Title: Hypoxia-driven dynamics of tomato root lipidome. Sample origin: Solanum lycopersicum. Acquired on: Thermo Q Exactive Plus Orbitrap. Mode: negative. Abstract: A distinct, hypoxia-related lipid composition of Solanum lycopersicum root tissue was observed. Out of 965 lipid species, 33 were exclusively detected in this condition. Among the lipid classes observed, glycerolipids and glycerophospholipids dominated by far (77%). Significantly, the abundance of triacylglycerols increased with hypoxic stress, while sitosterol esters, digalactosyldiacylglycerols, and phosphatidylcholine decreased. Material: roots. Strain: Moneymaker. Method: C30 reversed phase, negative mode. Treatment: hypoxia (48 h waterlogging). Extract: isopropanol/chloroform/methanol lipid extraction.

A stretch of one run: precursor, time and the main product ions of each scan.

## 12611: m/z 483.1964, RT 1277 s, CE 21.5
72.0441 10
100.9322 28
112.9845 17
115.9196 65
158.9748 100
181.0546 11
478.5534 12

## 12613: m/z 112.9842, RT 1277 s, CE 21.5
68.9942 100
112.9843 11

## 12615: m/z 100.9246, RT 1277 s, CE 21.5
70.7613 3
100.9246 100

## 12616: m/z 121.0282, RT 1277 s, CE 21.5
78.9980 1
94.0280 3
121.0282 100

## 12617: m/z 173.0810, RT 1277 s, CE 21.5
57.0333 3
59.0122 7
99.9244 15
100.9321 5
111.0802 61
112.0828 3
115.9193 10
116.9270 14
129.0544 4
129.0909 7
129.8782 7
173.0810 100

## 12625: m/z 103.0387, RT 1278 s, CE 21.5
57.0331 100
59.0485 23
99.9241 11
100.9244 32
103.0384 27

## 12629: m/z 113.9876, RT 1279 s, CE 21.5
68.9942 100
69.9976 88
97.9299 22
113.9878 21

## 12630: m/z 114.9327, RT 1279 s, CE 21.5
68.9943 14
97.9299 9
99.9243 58
114.9327 100

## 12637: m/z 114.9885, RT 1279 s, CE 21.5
68.9942 20
97.9298 17
99.9244 100

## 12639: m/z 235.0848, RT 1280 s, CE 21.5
57.9977 13
90.9319 62
102.9319 38
103.9184 25
106.9272 19
123.9692 12
128.9843 32
143.8673 12
145.0156 100
146.9585 79
171.0391 13
173.0113 27
202.9388 52

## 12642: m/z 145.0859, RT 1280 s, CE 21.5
99.9243 5
100.9322 38
115.9194 100
116.9195 10
116.9273 4

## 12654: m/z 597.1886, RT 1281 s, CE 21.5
100.9321 17
112.9842 10
115.9194 45
158.9745 100

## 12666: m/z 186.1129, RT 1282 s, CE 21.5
71.0262 10
125.0959 65
141.9043 3
142.8966 13
158.8920 24
186.1127 100

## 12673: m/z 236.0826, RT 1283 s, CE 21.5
75.0983 7
85.8644 8
91.9301 22
103.9188 25
107.9253 8
145.9301 8
162.8929 9
174.0093 17
176.0243 74
178.0401 100
202.1612 7
203.9408 14
204.9399 13
236.0831 19

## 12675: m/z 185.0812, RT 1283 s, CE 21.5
97.0644 6
123.0797 7
125.0960 23
130.0414 5
138.8898 9
140.8989 66
141.0909 54
156.8939 100
185.0816 41

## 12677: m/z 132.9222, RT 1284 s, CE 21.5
100.9321 10
115.9194 100
116.9196 5
132.9222 18

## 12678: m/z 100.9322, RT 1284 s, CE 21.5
99.9244 27
100.9246 29
100.9322 100
100.9668 1

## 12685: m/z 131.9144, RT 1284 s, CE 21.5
99.9242 7
100.9322 6
115.9194 100

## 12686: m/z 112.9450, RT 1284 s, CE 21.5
68.9942 100

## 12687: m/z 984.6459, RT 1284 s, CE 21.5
100.9322 16
115.9194 48
158.9745 100

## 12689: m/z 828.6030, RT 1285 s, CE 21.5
100.9323 20
112.9843 7
115.9193 36
158.9745 100

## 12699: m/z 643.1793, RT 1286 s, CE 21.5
100.9321 19
115.9193 43
158.9745 100

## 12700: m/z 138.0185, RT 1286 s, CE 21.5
94.0283 3
108.0202 7
111.0073 4
138.0185 100

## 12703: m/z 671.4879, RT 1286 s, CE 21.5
68.9943 12
112.9842 100
255.2327 9
391.2253 11
409.2368 5
557.4933 7

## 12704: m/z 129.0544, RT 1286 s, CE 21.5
85.0279 100
99.9241 93
100.0027 25
101.0229 35
120.8581 28
129.0541 47

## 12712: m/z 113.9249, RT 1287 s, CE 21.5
68.9942 56
69.9976 50
97.9300 13
113.9249 100

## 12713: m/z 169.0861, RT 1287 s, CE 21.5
71.0488 7
97.0644 9
125.0595 8
125.0959 100
169.0862 47

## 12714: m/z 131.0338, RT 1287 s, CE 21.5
85.0642 13
87.0437 38
98.9376 8
99.9242 30
113.9248 100
131.0332 16

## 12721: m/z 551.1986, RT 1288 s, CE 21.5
68.9941 10
71.0605 9
71.0647 6
112.9842 100

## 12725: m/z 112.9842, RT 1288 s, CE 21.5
68.9942 100
112.9843 10

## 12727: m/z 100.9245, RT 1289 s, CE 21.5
70.7597 7
100.9246 100

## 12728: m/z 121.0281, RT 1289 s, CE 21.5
57.0401 2
94.0283 2
121.0282 100

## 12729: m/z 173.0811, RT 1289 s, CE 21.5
59.0122 5
71.8813 3
92.9012 2
99.9243 8
100.9322 4
111.0801 60
112.0836 4
115.9195 9
116.9273 17
127.1112 3
129.0549 3
129.0906 8
173.0811 100

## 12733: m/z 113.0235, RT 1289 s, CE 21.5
68.9943 100

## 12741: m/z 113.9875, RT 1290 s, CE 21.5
68.9942 100
69.9976 85
97.9298 15
113.9877 18

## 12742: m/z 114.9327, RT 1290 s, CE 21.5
68.9942 21
97.9299 10
99.9244 59
114.9327 100

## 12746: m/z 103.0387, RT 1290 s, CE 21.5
57.0331 100
59.0487 21
95.0194 6
100.9247 22
103.0387 29

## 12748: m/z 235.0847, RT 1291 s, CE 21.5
89.9245 11
90.9321 63
91.9299 11
102.9319 31
103.9187 17
106.9271 18
128.9841 25
145.0159 100
146.9584 58
159.8845 11
173.0110 13
178.0401 22

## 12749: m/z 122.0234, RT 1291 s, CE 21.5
70.0424 39
70.0467 22
94.0284 33
122.0234 100

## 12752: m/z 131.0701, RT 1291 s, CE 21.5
50.0401 8
76.1027 7
78.9427 7
85.0644 24
87.0436 70
98.9376 8
99.9245 38
113.9249 100
131.0701 53

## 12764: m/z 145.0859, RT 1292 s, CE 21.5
68.9730 13
68.9773 15
83.0489 7
99.9245 6
100.9321 47
101.0594 8
101.9324 6
115.9194 100
116.9194 11
116.9274 6
145.0860 6

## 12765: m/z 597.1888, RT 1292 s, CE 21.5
100.9323 17
112.9839 15
115.8432 7
115.9194 43
158.9744 100
197.9719 5
303.7074 6

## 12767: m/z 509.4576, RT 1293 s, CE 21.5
149.8250 89
304.0086 100
396.4033 88
399.0294 100

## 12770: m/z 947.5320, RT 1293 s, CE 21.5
214.0489 7
270.9661 6
535.2116 16
536.2661 8
536.3768 7
537.3747 8
551.2145 7
579.2021 41
593.2929 8
595.3051 33
611.2999 15
639.2960 100
855.5219 67
947.5253 11

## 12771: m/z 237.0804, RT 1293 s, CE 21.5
91.9206 42
92.9278 74
130.9795 40
147.0115 100
148.9536 67
161.8854 36
162.8922 36
204.9400 89
237.0773 48

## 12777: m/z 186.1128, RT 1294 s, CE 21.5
125.0959 67
142.0937 4
142.8970 8
158.8921 13
186.1128 100

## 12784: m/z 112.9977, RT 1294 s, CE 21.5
68.9943 100

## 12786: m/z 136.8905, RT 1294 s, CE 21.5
64.0898 5
90.8666 4
93.0331 41
136.8905 100

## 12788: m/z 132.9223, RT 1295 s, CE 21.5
100.9322 5
115.9194 100
132.9223 19

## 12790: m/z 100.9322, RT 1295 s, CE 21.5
99.9243 37
100.8987 1
100.9246 37
100.9322 100
101.0232 1

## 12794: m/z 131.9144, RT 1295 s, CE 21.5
99.9244 8
115.9194 100

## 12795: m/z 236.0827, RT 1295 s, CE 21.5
67.9188 8
91.9297 27
103.9188 16
145.0149 7
174.0087 26
176.0242 72
178.0402 100
190.9269 11
198.1018 7
236.0825 24

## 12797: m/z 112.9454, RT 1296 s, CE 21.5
68.9943 100

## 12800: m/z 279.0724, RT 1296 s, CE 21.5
70.9096 43
70.9137 100
129.0181 48
178.0199 24
213.2112 28

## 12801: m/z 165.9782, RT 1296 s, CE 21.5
71.0211 5
162.9714 4
165.9779 100

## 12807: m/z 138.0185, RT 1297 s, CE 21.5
96.9586 3
108.0199 12
111.0071 3
111.9830 3
138.0185 100

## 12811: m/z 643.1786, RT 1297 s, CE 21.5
100.9322 23
115.9194 46
158.9745 100

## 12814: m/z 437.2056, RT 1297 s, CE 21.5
68.9940 10
70.9943 12
112.9842 100

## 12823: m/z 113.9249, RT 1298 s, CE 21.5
68.9943 71
69.9976 62
97.9300 9
113.9249 100

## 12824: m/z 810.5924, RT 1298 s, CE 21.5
100.9321 16
115.9193 41
158.9745 100

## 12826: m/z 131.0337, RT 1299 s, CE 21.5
56.8980 5
75.9150 5
85.0645 12
87.0437 56
99.9240 29
107.9321 6
113.9249 100
131.0341 31

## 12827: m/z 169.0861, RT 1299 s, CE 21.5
65.9157 4
71.0487 9
97.0645 5
123.0805 6
125.0596 12
125.0959 100
126.0988 5
169.0862 42

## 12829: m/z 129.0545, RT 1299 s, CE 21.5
84.9837 30
85.0281 100
99.9242 75
101.0230 41
112.0387 30
129.0543 52

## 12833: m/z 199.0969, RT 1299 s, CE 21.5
72.1049 14
96.9247 32
99.9247 12
111.9951 12
137.0961 21
155.0706 20
155.1065 87
156.8936 81
166.8900 33
182.8604 13
190.9209 14
199.0967 100

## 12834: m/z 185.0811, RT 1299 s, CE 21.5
59.0124 6
97.0643 8
123.0803 7
125.0959 28
139.8880 6
140.8987 69
141.0548 7
141.0909 72
156.8938 100
167.2034 5
185.0810 51

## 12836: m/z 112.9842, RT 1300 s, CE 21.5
68.9942 100
112.9842 10

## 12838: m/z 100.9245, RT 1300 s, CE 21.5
99.9244 35
100.9246 38
100.9322 100
100.9661 1

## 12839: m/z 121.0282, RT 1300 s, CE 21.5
94.0283 4
99.9646 1
121.0282 100

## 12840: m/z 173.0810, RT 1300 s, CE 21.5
59.0124 6
70.9051 13
99.9244 11
100.9324 3
111.0802 55
112.0834 4
115.9194 12
116.9271 11
127.1122 4
129.0542 4
129.0910 6
129.8779 8
156.8946 3
173.0810 100

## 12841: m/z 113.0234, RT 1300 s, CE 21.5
68.9942 100

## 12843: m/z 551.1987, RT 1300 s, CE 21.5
68.9942 12
70.9596 5
70.9638 8
112.9843 100

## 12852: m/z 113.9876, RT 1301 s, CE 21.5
68.9942 100
69.9976 96
97.9299 25
113.9877 21

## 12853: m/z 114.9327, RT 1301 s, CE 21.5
68.9942 21
97.9298 12
99.9244 59
114.9327 100

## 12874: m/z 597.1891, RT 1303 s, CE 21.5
100.9322 17
112.9843 11
115.9195 38
158.9745 100

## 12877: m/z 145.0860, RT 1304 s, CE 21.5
83.0487 4
99.9244 6
100.9322 71
101.9324 6
115.9194 100
116.9195 9

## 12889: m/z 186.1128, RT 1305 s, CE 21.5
125.0959 61
142.8971 14
158.8921 20
186.1127 100

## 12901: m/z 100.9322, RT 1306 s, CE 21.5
99.9244 30
100.9246 30
100.9322 100
100.9675 1

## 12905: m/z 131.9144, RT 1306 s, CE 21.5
70.2718 5
99.9243 6
100.9320 6
115.9194 100

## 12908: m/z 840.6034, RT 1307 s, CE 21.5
100.9322 14
115.9194 40
158.9745 100

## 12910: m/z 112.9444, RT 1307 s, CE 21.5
68.9942 100

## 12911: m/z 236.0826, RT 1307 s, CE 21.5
90.9320 8
91.9300 23
103.9189 21
107.9245 10
134.8455 6
174.0090 23
176.0246 70
178.0403 100
203.9411 10
204.9403 13
236.0837 18

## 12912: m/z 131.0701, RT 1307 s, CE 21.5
85.0644 13
87.0437 47
99.9245 42
113.0229 6
113.9249 100
131.0701 34

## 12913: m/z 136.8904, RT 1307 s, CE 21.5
64.9121 2
93.0332 19
93.0447 3
94.9699 2
136.8905 100

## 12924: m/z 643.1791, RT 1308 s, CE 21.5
100.9324 16
115.9194 47
158.9745 100

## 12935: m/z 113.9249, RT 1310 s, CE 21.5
59.0487 3
68.9943 64
69.9976 66
97.9299 12
113.9249 100

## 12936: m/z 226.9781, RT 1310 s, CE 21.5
68.9942 6
112.9842 100

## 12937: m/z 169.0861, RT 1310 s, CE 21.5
71.0123 4
71.0486 6
97.0646 5
125.0594 9
125.0959 100
169.0858 49

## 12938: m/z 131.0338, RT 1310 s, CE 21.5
76.0034 5
85.0643 14
87.0436 46
99.9243 40
113.9249 100
116.8672 6
131.0338 14

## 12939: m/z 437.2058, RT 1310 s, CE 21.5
68.9941 12
70.9932 6
70.9974 10
112.9843 100

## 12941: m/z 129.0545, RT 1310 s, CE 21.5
54.8942 20
79.9815 21
85.0279 100
99.9239 91
101.0228 30
108.9482 20
129.0536 30

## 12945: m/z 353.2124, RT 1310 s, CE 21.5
59.0882 3
211.7730 3
223.8783 3
262.9952 3
304.6872 3
353.2121 100
